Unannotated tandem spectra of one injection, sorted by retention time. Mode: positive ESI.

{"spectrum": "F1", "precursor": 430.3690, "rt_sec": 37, "Mz": [84.9581, 96.9285, 140.9179, 158.9272, 170.9274, 186.9243, 198.9425, 210.9026, 214.9173, 215.9181, 218.9104, 270.8782, 328.8941, 344.8770, 345.8808], "int": [56, 35, 166, 32, 190, 49, 86, 56, 999, 23, 23, 34, 46, 359, 47]}

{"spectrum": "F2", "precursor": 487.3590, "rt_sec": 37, "Mz": [84.9622, 140.9174, 170.9276, 198.9360, 198.9471, 214.9163, 344.8797, 458.8497, 458.8743, 459.8545, 474.8319], "int": [52, 142, 210, 43, 32, 999, 624, 225, 80, 64, 350]}

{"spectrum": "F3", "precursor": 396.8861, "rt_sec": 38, "Mz": [84.9602, 110.9794, 140.9180, 170.9244, 182.9320, 192.9673, 194.9127, 198.9492, 214.9158, 238.9623, 256.9332, 259.9259, 264.9138, 266.9207, 280.8933, 282.9068, 286.8754, 291.9421, 300.8650, 338.8988, 344.8597, 344.8767], "int": [128, 65, 155, 121, 42, 43, 43, 65, 999, 190, 49, 50, 150, 38, 232, 362, 117, 26, 53, 28, 57, 29]}

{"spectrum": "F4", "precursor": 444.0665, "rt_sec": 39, "Mz": [98.9758, 110.9763, 124.9907, 140.9850, 143.0006, 152.9848, 158.9968, 170.9963, 173.0115, 182.9969, 201.0066, 219.0202, 231.0216, 243.0184, 261.0294, 264.0016, 279.0433, 282.0150, 321.0532, 381.0731, 399.0914, 444.0662], "int": [335, 64, 62, 65, 74, 44, 423, 176, 26, 380, 207, 46, 47, 411, 554, 42, 37, 293, 174, 221, 26, 999]}

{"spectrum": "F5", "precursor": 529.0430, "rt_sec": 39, "Mz": [98.9757, 158.9970, 170.9973, 180.9670, 182.9966, 183.9539, 185.0441, 203.0524, 243.0226, 243.9750, 261.0263, 264.9945, 265.8887, 267.9702, 267.9818, 282.0091, 285.9857, 346.0068, 365.1066, 444.0758, 466.0519, 529.0498], "int": [38, 29, 22, 23, 37, 193, 21, 70, 46, 166, 66, 21, 44, 25, 28, 26, 80, 152, 999, 113, 586, 33]}

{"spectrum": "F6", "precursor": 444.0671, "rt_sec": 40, "Mz": [98.9761, 110.9768, 124.9907, 140.9879, 143.0019, 152.9848, 156.9835, 158.9968, 170.9962, 182.9978, 201.0075, 213.0064, 219.0152, 221.9911, 231.0227, 243.0191, 261.0287, 264.0039, 282.0140, 321.0502, 381.0699, 444.0659], "int": [359, 65, 45, 85, 90, 21, 19, 438, 166, 417, 238, 16, 54, 26, 55, 419, 583, 55, 235, 181, 239, 999]}

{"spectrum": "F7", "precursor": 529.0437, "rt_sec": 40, "Mz": [98.9761, 141.9416, 158.9974, 180.9723, 182.9986, 183.9529, 201.0128, 203.0520, 213.9630, 240.9906, 243.0167, 243.9742, 261.0286, 265.8896, 267.9749, 285.0044, 285.9798, 346.0038, 365.1060, 444.0673, 466.0448, 529.0458], "int": [41, 28, 50, 24, 58, 235, 22, 79, 23, 41, 58, 191, 41, 27, 72, 23, 72, 131, 999, 139, 650, 101]}

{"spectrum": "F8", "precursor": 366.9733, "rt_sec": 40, "Mz": [71.9561, 101.9508, 203.0530, 204.0126, 205.0670, 248.8999, 262.9933, 263.0081, 265.8896, 265.9159], "int": [23, 999, 204, 39, 176, 108, 44, 66, 653, 134]}

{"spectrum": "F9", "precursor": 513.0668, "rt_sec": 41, "Mz": [101.9502, 107.9686, 165.0043, 177.0025, 225.0224, 227.9960, 248.8932, 265.8861, 330.0261, 365.1098, 412.8388, 412.8560, 450.0781], "int": [207, 56, 171, 71, 107, 201, 84, 87, 97, 999, 36, 145, 680]}

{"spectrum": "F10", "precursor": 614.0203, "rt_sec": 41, "Mz": [164.9970, 183.9512, 206.0465, 243.9731, 265.8873, 268.9238, 285.9946, 303.9981, 328.9326, 343.0144, 346.0037, 365.1055, 428.0123, 430.9849, 466.0243, 466.0492, 488.0408, 533.9202, 551.0212, 551.0446], "int": [23, 76, 72, 28, 38, 87, 45, 31, 80, 33, 61, 999, 37, 73, 25, 304, 39, 109, 345, 137]}

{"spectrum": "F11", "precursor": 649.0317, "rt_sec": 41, "Mz": [201.0057, 259.9384, 261.0264, 262.9113, 271.9496, 292.9289, 301.9428, 322.9377, 359.0005, 361.9703, 362.0001, 373.9620, 373.9843, 391.9883, 421.9892, 424.9539, 481.9969, 523.0554, 545.0045, 563.0132], "int": [24, 110, 28, 21, 56, 29, 22, 38, 32, 167, 24, 25, 37, 25, 44, 35, 56, 44, 999, 41]}

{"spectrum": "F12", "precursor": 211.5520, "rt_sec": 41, "Mz": [40.9725, 45.0366, 56.9644, 68.9704, 71.9531, 73.0301, 80.9670, 81.0357, 84.9575, 85.0304, 92.0036, 97.0297, 98.9761, 101.0070, 101.9511, 110.9750, 112.9855, 127.0385, 136.9899, 152.0307, 158.9967, 170.9970], "int": [51, 120, 60, 99, 109, 127, 36, 36, 73, 146, 57, 117, 999, 40, 140, 176, 42, 89, 139, 73, 348, 52]}

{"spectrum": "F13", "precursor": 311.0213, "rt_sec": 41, "Mz": [71.9514, 101.9494, 160.9590, 204.0059, 238.8686, 248.0260, 266.0358], "int": [22, 173, 81, 164, 59, 999, 62]}

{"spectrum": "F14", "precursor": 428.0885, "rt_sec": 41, "Mz": [82.9993, 98.9723, 101.9511, 139.0261, 143.0194, 145.9894, 155.0211, 167.0200, 169.9929, 170.0046, 176.0061, 185.0261, 206.0159, 206.0259, 227.0419, 245.0522, 248.0279, 265.8891, 266.0375, 305.0710, 365.0959, 428.0841], "int": [77, 64, 158, 67, 373, 95, 352, 485, 56, 56, 180, 347, 82, 61, 375, 999, 348, 289, 672, 248, 177, 835]}

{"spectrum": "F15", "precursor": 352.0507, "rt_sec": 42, "Mz": [71.9550, 101.9515, 105.9470, 107.9673, 162.0045, 248.0292, 269.8833, 311.0150], "int": [64, 239, 108, 246, 24, 999, 343, 201]}

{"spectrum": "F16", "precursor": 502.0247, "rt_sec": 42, "Mz": [98.9732, 156.9346, 158.9864, 158.9994, 182.9956, 183.9554, 201.0067, 243.0144, 243.0276, 243.9721, 248.0249, 261.0270, 267.9775, 282.0104, 346.0161, 365.1052, 365.1133, 439.0313, 444.0709, 461.0273, 466.0465, 466.0603], "int": [39, 124, 50, 199, 241, 295, 169, 93, 93, 155, 94, 526, 97, 100, 37, 114, 190, 42, 999, 213, 171, 255]}

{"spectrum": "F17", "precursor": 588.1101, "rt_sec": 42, "Mz": [225.0150, 257.0319, 365.1052, 366.1044, 417.0667, 465.1001, 495.0998, 495.1151, 525.0992, 525.1171, 525.1368], "int": [150, 53, 191, 191, 204, 288, 999, 148, 115, 459, 76]}

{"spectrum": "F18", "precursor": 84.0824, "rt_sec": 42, "Mz": [41.0415, 41.0460, 42.0353, 43.0561], "int": [180, 58, 999, 117]}

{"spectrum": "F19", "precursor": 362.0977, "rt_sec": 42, "Mz": [69.0381, 73.0310, 85.0312, 97.0272, 98.9758, 101.0080, 101.9504, 109.0261, 127.0398, 140.9847, 145.0537, 147.0535, 158.9976, 161.0240, 171.0049, 182.9967, 201.0085, 219.0104, 243.0206, 282.0182, 362.1003], "int": [32, 66, 268, 306, 500, 78, 98, 41, 262, 46, 47, 94, 999, 49, 483, 105, 248, 173, 61, 326, 296]}

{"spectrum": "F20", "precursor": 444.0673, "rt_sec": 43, "Mz": [98.9755, 110.9760, 124.9898, 140.9872, 143.0020, 152.9853, 158.9961, 161.9790, 170.9955, 182.9971, 185.9717, 201.0059, 219.0156, 221.9970, 231.0157, 243.0163, 261.0283, 263.9983, 282.0152, 321.0465, 381.0699, 444.0648], "int": [487, 104, 60, 115, 75, 69, 474, 21, 176, 523, 29, 340, 44, 49, 77, 524, 644, 23, 316, 135, 294, 999]}

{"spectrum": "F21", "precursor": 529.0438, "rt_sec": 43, "Mz": [98.9771, 182.9966, 183.9522, 203.0537, 243.0247, 243.9781, 261.0175, 261.0334, 267.9729, 285.9806, 346.0051, 365.1073, 372.9486, 381.0534, 444.0583, 444.0786, 466.0473, 529.0392], "int": [62, 56, 214, 83, 46, 95, 34, 78, 130, 127, 120, 999, 25, 37, 35, 149, 616, 72]}

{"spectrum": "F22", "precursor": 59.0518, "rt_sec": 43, "Mz": [41.0412, 42.0111, 42.0409, 43.0206, 44.0268, 59.0525], "int": [71, 113, 47, 999, 84, 67]}

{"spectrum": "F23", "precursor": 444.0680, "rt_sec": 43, "Mz": [98.9753, 110.9742, 124.9896, 140.9857, 143.0016, 158.9963, 170.9960, 182.9951, 185.0115, 201.0074, 219.0146, 221.9965, 231.0143, 243.0185, 261.0269, 263.9966, 279.0418, 282.0148, 303.0413, 321.0464, 381.0703, 444.0678], "int": [352, 24, 68, 89, 90, 411, 248, 364, 18, 203, 44, 36, 60, 399, 642, 38, 33, 215, 21, 152, 215, 999]}

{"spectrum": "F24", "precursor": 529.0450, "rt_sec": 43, "Mz": [98.9762, 110.9732, 182.9955, 183.9527, 203.0552, 243.0188, 243.9746, 261.0239, 267.9775, 285.9856, 321.0388, 346.0014, 346.0327, 365.1031, 444.0610, 466.0078, 466.0491, 529.0461], "int": [28, 47, 50, 116, 91, 27, 126, 67, 65, 59, 23, 59, 45, 999, 70, 31, 484, 40]}

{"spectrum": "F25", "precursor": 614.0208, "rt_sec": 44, "Mz": [183.9503, 203.0509, 206.0488, 285.9809, 328.9620, 346.0012, 365.1029, 466.0433, 466.0698, 529.0490, 551.0241, 551.0461], "int": [65, 125, 46, 41, 65, 30, 999, 267, 104, 74, 75, 85]}

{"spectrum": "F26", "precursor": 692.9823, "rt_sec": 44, "Mz": [322.9347, 344.9133, 347.8909, 361.9670, 373.9655, 446.9480, 566.9709, 629.9849, 630.0499], "int": [29, 91, 61, 124, 32, 86, 58, 999, 154]}

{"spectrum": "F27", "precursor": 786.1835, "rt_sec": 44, "Mz": [158.9971, 243.0217, 261.0284, 281.9993, 321.0510, 365.1061, 381.0656, 381.0821, 444.0656, 723.1915, 786.1824], "int": [20, 94, 123, 27, 57, 31, 126, 31, 999, 129, 683]}

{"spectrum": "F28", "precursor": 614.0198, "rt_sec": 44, "Mz": [183.9524, 203.0508, 206.0427, 285.9872, 365.1074, 466.0509, 466.0739, 533.9317, 551.0188, 551.0417, 614.0184], "int": [103, 97, 80, 81, 999, 189, 26, 55, 113, 103, 40]}

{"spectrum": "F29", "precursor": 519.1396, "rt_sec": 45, "Mz": [73.0482, 85.0295, 147.0647, 177.0775, 221.0859, 248.9842, 264.9964, 265.0197, 281.0496, 281.0633, 281.0704, 299.0656, 326.9593, 326.9839, 341.0178, 415.0396], "int": [213, 107, 999, 51, 287, 183, 251, 220, 868, 385, 259, 200, 279, 279, 570, 786]}

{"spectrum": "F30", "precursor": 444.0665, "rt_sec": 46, "Mz": [94.9836, 98.9758, 110.9754, 122.9798, 124.9918, 140.9840, 143.0018, 152.9866, 158.9969, 170.9965, 182.9968, 201.0060, 219.0168, 231.0215, 243.0169, 261.0278, 264.0052, 273.0273, 282.0105, 321.0493, 381.0698, 444.0627], "int": [25, 478, 86, 21, 86, 80, 67, 62, 497, 164, 412, 255, 34, 95, 575, 534, 49, 26, 249, 183, 330, 999]}

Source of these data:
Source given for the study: unidentified soil organisms
Mass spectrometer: TripleTOF 5600
Material: soil
Method: positive mode, TripleTOF 5600
Title: Nitrogen deposition soil samples
Repository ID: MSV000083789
